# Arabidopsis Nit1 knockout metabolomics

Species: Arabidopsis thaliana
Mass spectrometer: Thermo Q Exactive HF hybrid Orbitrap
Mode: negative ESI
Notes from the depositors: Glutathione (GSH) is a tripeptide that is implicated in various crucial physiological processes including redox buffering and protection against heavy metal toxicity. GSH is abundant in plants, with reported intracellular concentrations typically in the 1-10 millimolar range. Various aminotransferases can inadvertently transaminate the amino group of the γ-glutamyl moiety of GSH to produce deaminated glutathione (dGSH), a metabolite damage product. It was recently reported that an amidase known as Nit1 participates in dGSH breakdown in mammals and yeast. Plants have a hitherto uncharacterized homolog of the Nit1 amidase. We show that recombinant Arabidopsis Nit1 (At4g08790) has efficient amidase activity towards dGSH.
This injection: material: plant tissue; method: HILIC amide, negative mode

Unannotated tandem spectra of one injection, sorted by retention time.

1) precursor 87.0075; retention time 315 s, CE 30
81.5992,"42" / 87.0075,"1000"

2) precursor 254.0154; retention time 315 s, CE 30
61.9870,"1000"

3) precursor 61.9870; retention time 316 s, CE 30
61.9870,"1000"

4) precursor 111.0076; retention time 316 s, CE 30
55.0176,"235" / 83.0126,"1000" / 111.0074,"163"

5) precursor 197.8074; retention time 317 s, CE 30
61.9870,"48" / 160.8413,"384" / 162.8383,"1000" / 197.8075,"975"

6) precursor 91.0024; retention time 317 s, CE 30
53.8537,"973" / 57.7945,"1000"

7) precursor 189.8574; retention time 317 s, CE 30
61.9870,"147" / 143.8642,"1000" / 161.8749,"491" / 189.8576,"144"

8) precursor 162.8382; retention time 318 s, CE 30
59.0126,"31" / 71.0128,"5" / 162.8383,"1000"

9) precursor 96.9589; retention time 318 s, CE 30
78.9577,"15" / 79.9561,"53" / 96.9589,"1000"

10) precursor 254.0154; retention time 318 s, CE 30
61.9870,"1000"

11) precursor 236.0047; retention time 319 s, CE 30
61.9870,"1000" / 142.9977,"107"

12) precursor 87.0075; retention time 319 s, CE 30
51.1977,"97" / 58.0197,"107" / 65.3188,"104" / 72.6729,"87" / 72.8414,"99" / 87.0077,"1000"

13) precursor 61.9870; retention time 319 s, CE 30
61.9870,"1000"

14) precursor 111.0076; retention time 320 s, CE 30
55.0177,"235" / 83.0126,"1000" / 111.0076,"171"

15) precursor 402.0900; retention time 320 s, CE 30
74.9897,"410" / 79.9561,"115" / 85.0282,"32" / 95.9511,"391" / 96.9589,"1000" / 160.0790,"32" / 259.0130,"38" / 274.9902,"31" / 402.0899,"800"

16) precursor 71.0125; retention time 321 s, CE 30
53.0019,"108" / 68.9969,"37" / 71.0125,"1000"

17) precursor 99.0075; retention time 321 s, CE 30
71.0126,"1000" / 99.0074,"83"

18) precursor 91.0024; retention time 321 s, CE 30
62.4077,"1000" / 76.3755,"977"

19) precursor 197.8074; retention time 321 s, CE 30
61.9871,"18" / 160.8413,"256" / 162.8383,"729" / 197.8075,"1000"

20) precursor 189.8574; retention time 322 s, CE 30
61.9870,"155" / 143.8642,"1000" / 161.8749,"484" / 189.8577,"130"

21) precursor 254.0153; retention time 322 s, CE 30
61.9870,"1000"

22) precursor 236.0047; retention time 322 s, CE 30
61.9870,"1000" / 142.9976,"103"

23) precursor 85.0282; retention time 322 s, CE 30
52.7091,"644" / 55.0175,"1000" / 57.0333,"823" / 66.8707,"660" / 85.0281,"795"

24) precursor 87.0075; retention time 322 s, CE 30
53.2948,"104" / 78.6048,"116" / 81.9431,"110" / 83.8622,"119" / 87.0075,"1000"

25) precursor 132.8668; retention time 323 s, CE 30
57.9172,"5" / 71.0125,"29" / 72.9918,"8" / 115.0026,"30" / 132.8668,"1000"

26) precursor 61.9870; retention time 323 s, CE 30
61.9870,"1000"

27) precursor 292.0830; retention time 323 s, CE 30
72.9919,"121" / 100.0029,"63" / 119.0492,"590" / 145.0290,"65" / 163.0393,"1000" / 214.7494,"45" / 292.0831,"698"

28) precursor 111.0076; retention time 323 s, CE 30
55.0176,"269" / 83.0126,"1000" / 111.0078,"181"

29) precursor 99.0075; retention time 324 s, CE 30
53.0019,"22" / 71.0125,"1000" / 99.0074,"104"

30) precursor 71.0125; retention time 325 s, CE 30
53.0019,"103" / 68.9968,"39" / 71.0126,"1000"
